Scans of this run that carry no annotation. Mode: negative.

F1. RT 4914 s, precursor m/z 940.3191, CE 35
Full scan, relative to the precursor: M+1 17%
M/Z | relative abundance (%)
:-: | :-:
802.3100 | 100
801.3439 | 53
800.4302 | 24
663.3760 | 24
664.3024 | 11
870.6082 | 10
662.4205 | 7
820.3054 | 6
803.0424 | 5
609.3112 | 5
923.1774 | 5
859.2808 | 4
623.3873 | 3

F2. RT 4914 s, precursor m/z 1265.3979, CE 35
M/Z | relative abundance (%)
:-: | :-:
1127.4016 | 100
1126.3970 | 21
989.3938 | 17
1144.9639 | 17
1101.4758 | 14
771.5356 | 6
797.3569 | 6
1099.4763 | 6
789.4043 | 6
1113.3782 | 5
1178.8218 | 5
612.3268 | 5
1124.5511 | 5
992.2554 | 5
934.3268 | 4
815.3267 | 4
1248.9136 | 3

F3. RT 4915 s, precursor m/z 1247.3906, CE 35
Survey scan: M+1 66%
M/Z | relative abundance (%)
:-: | :-:
935.3521 | 100
1127.2913 | 58
1109.2263 | 23
1083.2845 | 22
1099.4978 | 15
771.2346 | 12
945.3551 | 11
989.2070 | 8
815.3756 | 8
787.6204 | 5
963.1694 | 5
1172.8204 | 4
891.4447 | 4
1055.3481 | 4
1081.3562 | 4
979.7211 | 3
1098.7976 | 3
625.2369 | 3

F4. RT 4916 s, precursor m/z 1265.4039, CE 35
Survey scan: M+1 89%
M/Z | relative abundance (%)
:-: | :-:
1127.4747 | 100
1126.8175 | 20
1145.1868 | 17
1101.5422 | 12
989.3824 | 10
797.3675 | 8
771.2515 | 7
788.6530 | 6
1083.3254 | 6
1113.8711 | 5
814.9465 | 5
963.1431 | 5
923.1583 | 4
787.3252 | 4
1250.5984 | 4
935.4518 | 3

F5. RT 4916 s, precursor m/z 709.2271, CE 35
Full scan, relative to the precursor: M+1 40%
M/Z | relative abundance (%)
:-: | :-:
517.1253 | 100
473.3249 | 45
471.8185 | 41
515.8916 | 30
472.4592 | 14
643.0455 | 14
281.2830 | 13
667.3906 | 13
379.0988 | 12
381.2163 | 11
388.4666 | 10
692.6399 | 8
664.8276 | 8
401.3730 | 7
682.5354 | 5
639.7130 | 5
414.2523 | 5
503.2417 | 4

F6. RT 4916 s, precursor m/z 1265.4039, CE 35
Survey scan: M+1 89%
M/Z | relative abundance (%)
:-: | :-:
1127.3491 | 100
1128.4258 | 29
1106.0942 | 14
1101.4512 | 12
1145.2211 | 11
989.3611 | 10
1146.1509 | 6
990.5430 | 5
789.3446 | 5
1035.6289 | 5
1102.3982 | 4
815.1987 | 4
1183.9589 | 4
797.1752 | 4
963.3130 | 3
954.4243 | 3
953.4408 | 3
935.1133 | 3

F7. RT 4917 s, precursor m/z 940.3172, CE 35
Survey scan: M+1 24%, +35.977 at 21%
M/Z | relative abundance (%)
:-: | :-:
802.3454 | 100
801.3414 | 65
800.5014 | 19
664.3753 | 19
663.4218 | 14
820.5606 | 9
662.4245 | 8
690.6811 | 5
631.6918 | 4
819.4653 | 4
722.9138 | 3
895.4933 | 3

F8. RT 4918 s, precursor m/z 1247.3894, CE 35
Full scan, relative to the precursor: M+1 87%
M/Z | relative abundance (%)
:-: | :-:
935.3342 | 100
1127.2745 | 55
1109.3352 | 23
1083.3555 | 23
1099.3003 | 21
1055.3416 | 9
989.3500 | 8
963.4240 | 7
771.5020 | 6
1093.4600 | 5
815.3501 | 5
787.1107 | 4

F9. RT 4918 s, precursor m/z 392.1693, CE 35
M/Z | relative abundance (%)
:-: | :-:
300.2701 | 100
345.1538 | 8
330.1992 | 3

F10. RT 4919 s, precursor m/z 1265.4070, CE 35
M/Z | relative abundance (%)
:-: | :-:
1127.3749 | 100
1128.4916 | 25
1145.2898 | 12
989.3568 | 12
1146.2614 | 11
1101.5266 | 9
1106.0586 | 9
797.3300 | 8
1099.4961 | 3
815.1867 | 3

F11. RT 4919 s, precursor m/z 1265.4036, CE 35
M/Z | relative abundance (%)
:-: | :-:
1127.4478 | 100
1145.3726 | 26
1126.6588 | 23
989.3304 | 21
1101.6334 | 12
1100.8953 | 9
815.4164 | 8
797.2319 | 6
814.5551 | 5
786.7222 | 4
1098.6699 | 4
1205.4592 | 4
1230.3291 | 4
1083.4626 | 4
952.2012 | 3

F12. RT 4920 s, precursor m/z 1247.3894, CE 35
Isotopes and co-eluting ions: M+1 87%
M/Z | relative abundance (%)
:-: | :-:
935.2683 | 100
1109.2747 | 80
1127.1816 | 67
936.2252 | 65
1128.3822 | 42
1084.3970 | 29
1083.2301 | 23
1099.3135 | 22
1110.5667 | 19
989.2728 | 16
771.2609 | 15
1055.3210 | 15
1100.3278 | 11
625.2565 | 10
990.3640 | 6
962.6873 | 5
815.1252 | 5
743.5404 | 5

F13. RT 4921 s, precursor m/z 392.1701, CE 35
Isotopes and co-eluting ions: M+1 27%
M/Z | relative abundance (%)
:-: | :-:
300.2911 | 100

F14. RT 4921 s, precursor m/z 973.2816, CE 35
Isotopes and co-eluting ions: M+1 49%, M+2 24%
M/Z | relative abundance (%)
:-: | :-:
903.8699 | 100
810.5607 | 96
836.1741 | 95
937.4728 | 89
885.4567 | 84
945.7914 | 82
552.5994 | 62
954.7352 | 61
840.9853 | 59
689.3458 | 55
928.4708 | 52
868.7704 | 50
809.2000 | 47
896.4102 | 47
906.8057 | 43
699.4426 | 40
875.3829 | 40
781.6171 | 34

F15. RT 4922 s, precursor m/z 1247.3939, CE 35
M/Z | relative abundance (%)
:-: | :-:
935.3016 | 100
1127.2329 | 64
1109.3536 | 54
936.3379 | 50
1128.2999 | 41
1083.3781 | 22
1099.3511 | 19
1100.2693 | 16
989.2008 | 14
1084.4001 | 14
1055.2034 | 13
625.3918 | 10
771.2416 | 9
1056.3444 | 8
1110.3335 | 7
971.3043 | 6
962.9792 | 6
917.2191 | 5

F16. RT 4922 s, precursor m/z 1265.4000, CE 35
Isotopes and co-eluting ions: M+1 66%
M/Z | relative abundance (%)
:-: | :-:
1127.3228 | 100
1128.4393 | 27
1145.2095 | 19
989.4330 | 10
953.2495 | 8
1146.2244 | 7
815.3441 | 6
797.2559 | 6
1106.0549 | 5
1101.3365 | 4
788.5334 | 4
771.0405 | 4
771.7139 | 3

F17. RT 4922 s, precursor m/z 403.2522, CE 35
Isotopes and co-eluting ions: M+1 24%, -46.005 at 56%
M/Z | relative abundance (%)
:-: | :-:
339.2779 | 100
357.2224 | 91
385.3014 | 63
359.1453 | 57
273.2955 | 19
341.3324 | 9
146.8166 | 7
366.8241 | 7
343.3036 | 6
216.1621 | 4
301.3245 | 3
309.2984 | 3

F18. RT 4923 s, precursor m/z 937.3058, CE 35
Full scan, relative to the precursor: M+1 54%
M/Z | relative abundance (%)
:-: | :-:
799.3015 | 100
661.2898 | 8

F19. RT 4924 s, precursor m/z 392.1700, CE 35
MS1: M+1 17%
M/Z | relative abundance (%)
:-: | :-:
300.2283 | 100
345.2498 | 6

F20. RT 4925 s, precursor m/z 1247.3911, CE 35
M/Z | relative abundance (%)
:-: | :-:
935.2377 | 100
1109.3165 | 74
1127.2405 | 71
936.3879 | 55
1128.3887 | 39
1083.4849 | 26
1099.2449 | 25
989.1962 | 21
1100.3763 | 21
1110.4342 | 16
1055.1660 | 12
1056.2898 | 12
1084.4990 | 11
815.0635 | 11
961.6088 | 8
625.4655 | 6
797.3569 | 6
1082.7622 | 6

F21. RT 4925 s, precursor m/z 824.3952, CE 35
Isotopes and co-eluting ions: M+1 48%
M/Z | relative abundance (%)
:-: | :-:
805.9169 | 100
780.3401 | 76
307.9938 | 69
778.0385 | 62
527.4216 | 51
656.4142 | 42
503.4869 | 35
807.9253 | 32
290.1517 | 28
680.5781 | 24
659.9507 | 23
806.6935 | 22
735.5449 | 19
746.3409 | 19
563.8992 | 18
297.0522 | 18
448.1474 | 18
682.5760 | 16

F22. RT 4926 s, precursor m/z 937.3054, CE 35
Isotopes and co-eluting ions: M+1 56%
M/Z | relative abundance (%)
:-: | :-:
799.2808 | 100
661.2875 | 5

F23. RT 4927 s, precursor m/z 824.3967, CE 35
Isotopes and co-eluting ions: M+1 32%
M/Z | relative abundance (%)
:-: | :-:
308.1815 | 100
744.7130 | 80
788.7563 | 71
802.0768 | 67
493.9295 | 56
780.7804 | 51
726.2835 | 50
793.1526 | 40
699.7479 | 38
801.1921 | 35
805.4968 | 30
723.3945 | 29
680.2451 | 28
657.7938 | 24
807.4496 | 24
625.4708 | 23
806.6613 | 23
438.3896 | 20

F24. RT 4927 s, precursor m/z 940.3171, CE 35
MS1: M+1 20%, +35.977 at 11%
M/Z | relative abundance (%)
:-: | :-:
802.4220 | 100
801.2714 | 54
800.2380 | 14

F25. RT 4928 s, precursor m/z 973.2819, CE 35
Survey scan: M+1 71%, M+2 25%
M/Z | relative abundance (%)
:-: | :-:
955.9006 | 100
756.3867 | 69
937.0419 | 37
651.7134 | 29
958.2440 | 28
531.2662 | 25
700.6071 | 21
954.7598 | 20
800.3480 | 19
599.5967 | 18
787.6089 | 17
937.6517 | 17
561.1088 | 14
683.2564 | 13
927.3622 | 12
661.5118 | 12
930.3026 | 10
941.1843 | 8

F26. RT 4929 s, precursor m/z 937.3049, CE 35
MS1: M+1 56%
M/Z | relative abundance (%)
:-: | :-:
799.3578 | 100
661.2358 | 3

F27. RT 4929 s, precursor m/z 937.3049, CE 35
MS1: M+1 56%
M/Z | relative abundance (%)
:-: | :-:
799.3117 | 100
800.3500 | 5
661.3743 | 3

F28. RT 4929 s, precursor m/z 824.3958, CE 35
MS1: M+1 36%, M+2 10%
M/Z | relative abundance (%)
:-: | :-:
805.5535 | 100
806.4577 | 88
780.4045 | 70
308.1875 | 62
704.1964 | 58
728.7138 | 53
782.1899 | 51
575.5364 | 48
494.5659 | 47
424.4055 | 43
787.9169 | 39
687.3486 | 39
448.4244 | 34
778.7830 | 33
673.6965 | 33
660.8177 | 30
791.1901 | 29
290.2278 | 29

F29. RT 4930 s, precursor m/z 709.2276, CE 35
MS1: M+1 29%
M/Z | relative abundance (%)
:-: | :-:
471.3002 | 100
515.1591 | 64
676.6453 | 19
685.7424 | 18
589.3178 | 17
691.1106 | 13
654.4952 | 10
699.9756 | 7
626.7119 | 7
580.1349 | 6
591.3281 | 6
279.3053 | 5
618.5535 | 5
517.3994 | 4
663.3993 | 4
609.1965 | 4
546.3346 | 4
440.3846 | 4

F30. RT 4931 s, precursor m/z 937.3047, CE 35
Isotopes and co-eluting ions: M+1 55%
M/Z | relative abundance (%)
:-: | :-:
799.3337 | 100
800.3112 | 78

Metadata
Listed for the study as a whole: Petroselinum crispum, blank sample
MS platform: LTQ-FT (Thermo Fisher Scientific)
Sample: cultivar: Paramount; organism: Petroselinum crispum; treatment: cultivation shelf grown, 34S labeled; tissue: root
Project: LC-MS analysis of parsley
Repository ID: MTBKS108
